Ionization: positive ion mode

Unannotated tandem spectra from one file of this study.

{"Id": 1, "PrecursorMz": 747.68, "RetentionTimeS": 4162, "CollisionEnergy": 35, "mz_values": [729.41, 735.30, 732.56, 730.38, 738.14, 738.91, 728.09, 731.19, 577.24, 739.65], "intensity_values": [1000, 695, 680, 564, 442, 386, 383, 350, 334, 241]}

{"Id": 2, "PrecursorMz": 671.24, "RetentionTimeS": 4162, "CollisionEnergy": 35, "mz_values": [660.58, 658.81, 653.07, 661.58, 662.52, 657.18, 654.47, 655.56, 658.11, 626.81], "intensity_values": [1000, 259, 253, 215, 195, 190, 174, 140, 137, 134]}

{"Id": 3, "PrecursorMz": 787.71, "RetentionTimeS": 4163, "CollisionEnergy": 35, "mz_values": [702.57, 770.27, 475.40, 661.52, 485.29, 602.50, 545.39, 769.53, 467.26, 468.35], "intensity_values": [1000, 786, 604, 537, 417, 379, 319, 284, 283, 282]}

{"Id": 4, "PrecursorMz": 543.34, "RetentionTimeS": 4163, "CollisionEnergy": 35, "mz_values": [500.14, 531.45, 527.72, 532.49, 500.85, 533.26, 499.15, 533.96, 526.55, 470.24], "intensity_values": [1000, 687, 377, 327, 297, 219, 202, 171, 167, 166]}

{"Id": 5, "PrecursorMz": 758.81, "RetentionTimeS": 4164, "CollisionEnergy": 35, "mz_values": [749.16, 485.19, 673.35, 741.32, 740.36, 475.50, 665.07, 476.44, 677.44, 516.31], "intensity_values": [1000, 427, 346, 252, 169, 162, 106, 103, 99, 87]}

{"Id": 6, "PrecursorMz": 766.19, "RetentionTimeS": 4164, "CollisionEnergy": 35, "mz_values": [475.51, 513.28, 476.44, 514.30, 354.22, 747.92, 467.24, 468.28, 508.76, 353.23], "intensity_values": [1000, 722, 587, 567, 538, 472, 468, 447, 345, 320]}

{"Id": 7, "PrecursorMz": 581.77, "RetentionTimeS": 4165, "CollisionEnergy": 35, "mz_values": [563.48, 566.80, 572.59, 573.32, 571.74, 564.40, 540.34, 524.13, 569.83, 539.19], "intensity_values": [1000, 989, 970, 869, 771, 679, 634, 616, 606, 492]}

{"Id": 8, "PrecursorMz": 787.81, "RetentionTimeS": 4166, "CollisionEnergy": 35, "mz_values": [702.67, 770.33, 475.46, 661.53, 485.32, 602.43, 769.70, 545.57, 659.18, 467.39], "intensity_values": [1000, 747, 613, 555, 445, 438, 390, 375, 353, 297]}

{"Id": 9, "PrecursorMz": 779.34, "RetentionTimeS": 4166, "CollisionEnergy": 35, "mz_values": [694.17, 537.08, 594.07, 475.39, 661.52, 485.31, 467.28, 650.60, 761.46, 468.37], "intensity_values": [1000, 672, 660, 595, 558, 368, 323, 282, 268, 266]}

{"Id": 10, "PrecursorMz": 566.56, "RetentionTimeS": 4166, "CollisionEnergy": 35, "mz_values": [557.22, 549.40, 554.79, 548.40, 525.56, 552.59, 550.79, 558.03, 521.69, 556.00], "intensity_values": [1000, 850, 589, 533, 444, 422, 410, 409, 404, 404]}

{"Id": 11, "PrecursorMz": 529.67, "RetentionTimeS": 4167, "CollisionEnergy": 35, "mz_values": [462.41, 463.42, 513.49, 448.51, 449.43, 398.38, 518.02, 399.37, 322.66, 331.25], "intensity_values": [1000, 517, 221, 188, 123, 115, 83, 68, 64, 63]}

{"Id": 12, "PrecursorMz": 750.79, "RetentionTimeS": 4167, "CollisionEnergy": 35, "mz_values": [665.47, 475.36, 661.42, 485.36, 565.49, 732.97, 467.22, 468.32, 353.19, 622.07], "intensity_values": [1000, 643, 594, 527, 435, 366, 353, 331, 267, 263]}

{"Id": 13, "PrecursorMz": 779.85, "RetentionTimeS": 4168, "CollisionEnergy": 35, "mz_values": [693.99, 594.15, 475.45, 661.54, 694.61, 485.32, 536.94, 468.24, 467.33, 354.31], "intensity_values": [1000, 885, 872, 854, 824, 557, 491, 439, 381, 355]}

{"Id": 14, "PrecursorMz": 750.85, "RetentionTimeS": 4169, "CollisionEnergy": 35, "mz_values": [665.60, 475.44, 661.59, 485.30, 565.41, 733.29, 622.22, 468.30, 467.34, 353.19], "intensity_values": [1000, 487, 400, 400, 331, 314, 293, 286, 260, 201]}

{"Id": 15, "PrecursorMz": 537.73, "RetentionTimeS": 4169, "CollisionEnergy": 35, "mz_values": [494.42, 495.04, 527.48, 526.42, 469.73, 528.41, 475.54, 525.34, 523.22, 519.23], "intensity_values": [1000, 780, 710, 485, 300, 299, 229, 212, 210, 188]}

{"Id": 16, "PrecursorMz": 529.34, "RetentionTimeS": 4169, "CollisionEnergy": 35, "mz_values": [462.42, 463.36, 517.37, 513.35, 449.41, 520.04, 331.46, 448.36, 399.09, 518.12], "intensity_values": [1000, 906, 334, 271, 234, 192, 184, 158, 147, 133]}

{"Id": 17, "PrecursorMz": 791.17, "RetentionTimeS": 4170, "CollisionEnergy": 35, "mz_values": [773.47, 777.15, 776.11, 772.68, 782.06, 746.06, 717.82, 661.48, 718.59, 731.02], "intensity_values": [1000, 622, 599, 492, 383, 344, 305, 247, 233, 216]}

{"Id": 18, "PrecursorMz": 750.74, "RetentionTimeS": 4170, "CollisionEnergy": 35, "mz_values": [665.42, 475.47, 485.39, 565.51, 661.48, 468.32, 467.29, 666.11, 621.88, 353.23], "intensity_values": [1000, 690, 585, 578, 552, 434, 401, 379, 272, 267]}

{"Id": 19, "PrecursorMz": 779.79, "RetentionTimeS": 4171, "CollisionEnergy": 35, "mz_values": [693.92, 661.54, 475.49, 694.63, 485.35, 650.75, 593.98, 536.83, 468.30, 761.46], "intensity_values": [1000, 751, 700, 673, 580, 442, 433, 414, 376, 351]}

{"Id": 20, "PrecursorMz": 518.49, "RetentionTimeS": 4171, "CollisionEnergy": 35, "mz_values": [447.01, 475.41, 322.47, 506.58, 382.95, 455.87, 508.37, 507.23, 474.78, 500.79], "intensity_values": [1000, 694, 559, 545, 339, 277, 247, 185, 184, 141]}

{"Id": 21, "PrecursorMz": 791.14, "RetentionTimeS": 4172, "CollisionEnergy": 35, "mz_values": [773.46, 772.65, 776.88, 776.03, 781.77, 746.38, 718.13, 774.57, 727.05, 644.50], "intensity_values": [1000, 611, 275, 272, 251, 165, 157, 123, 113, 105]}

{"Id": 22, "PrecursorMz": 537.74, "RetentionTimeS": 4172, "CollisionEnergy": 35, "mz_values": [494.53, 527.11, 528.05, 525.12, 522.50, 526.06, 521.47, 520.65, 475.34, 469.38], "intensity_values": [1000, 552, 529, 351, 216, 208, 194, 179, 162, 116]}

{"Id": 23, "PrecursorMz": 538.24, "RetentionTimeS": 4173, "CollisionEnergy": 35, "mz_values": [495.03, 527.63, 494.38, 528.51, 525.80, 521.62, 523.38, 412.74, 526.83, 517.92], "intensity_values": [1000, 640, 492, 377, 333, 311, 280, 223, 221, 187]}

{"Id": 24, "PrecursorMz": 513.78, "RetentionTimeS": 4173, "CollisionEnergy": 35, "mz_values": [502.19, 501.57, 375.24, 439.24, 507.55, 494.78, 495.63, 496.26, 456.84, 500.23], "intensity_values": [1000, 933, 624, 533, 452, 438, 294, 234, 216, 209]}

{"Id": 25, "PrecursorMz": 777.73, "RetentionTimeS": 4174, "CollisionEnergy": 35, "mz_values": [762.21, 759.32, 768.23, 704.40, 760.16, 712.73, 583.62, 731.58, 644.32, 733.72], "intensity_values": [1000, 889, 437, 359, 294, 162, 146, 128, 101, 90]}

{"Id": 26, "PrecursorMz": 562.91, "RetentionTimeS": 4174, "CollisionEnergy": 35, "mz_values": [554.09, 545.25, 547.46, 553.10, 546.51, 544.04, 548.52, 448.89, 518.95, 562.66], "intensity_values": [1000, 722, 509, 374, 371, 367, 351, 240, 232, 202]}

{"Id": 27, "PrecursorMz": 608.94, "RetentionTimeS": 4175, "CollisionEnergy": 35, "mz_values": [591.22, 600.05, 564.35, 599.23, 592.50, 594.70, 546.45, 590.03, 596.68, 593.74], "intensity_values": [1000, 449, 438, 346, 340, 332, 322, 311, 288, 279]}

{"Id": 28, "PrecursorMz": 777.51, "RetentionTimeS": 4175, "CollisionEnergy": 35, "mz_values": [762.19, 759.36, 760.09, 704.61, 703.84, 767.93, 713.23, 583.30, 712.36, 768.62], "intensity_values": [1000, 985, 244, 243, 232, 219, 151, 133, 133, 133]}

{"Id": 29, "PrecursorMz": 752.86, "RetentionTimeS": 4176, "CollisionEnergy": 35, "mz_values": [666.75, 667.64, 567.01, 468.24, 734.42, 735.09, 485.34, 469.26, 477.47, 354.27], "intensity_values": [1000, 930, 569, 564, 400, 391, 368, 350, 329, 321]}

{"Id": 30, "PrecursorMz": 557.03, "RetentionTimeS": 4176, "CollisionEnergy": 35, "mz_values": [548.29, 538.61, 547.45, 544.64, 540.52, 539.50, 542.40, 426.28, 522.19, 499.80], "intensity_values": [1000, 980, 832, 788, 599, 596, 422, 403, 375, 305]}
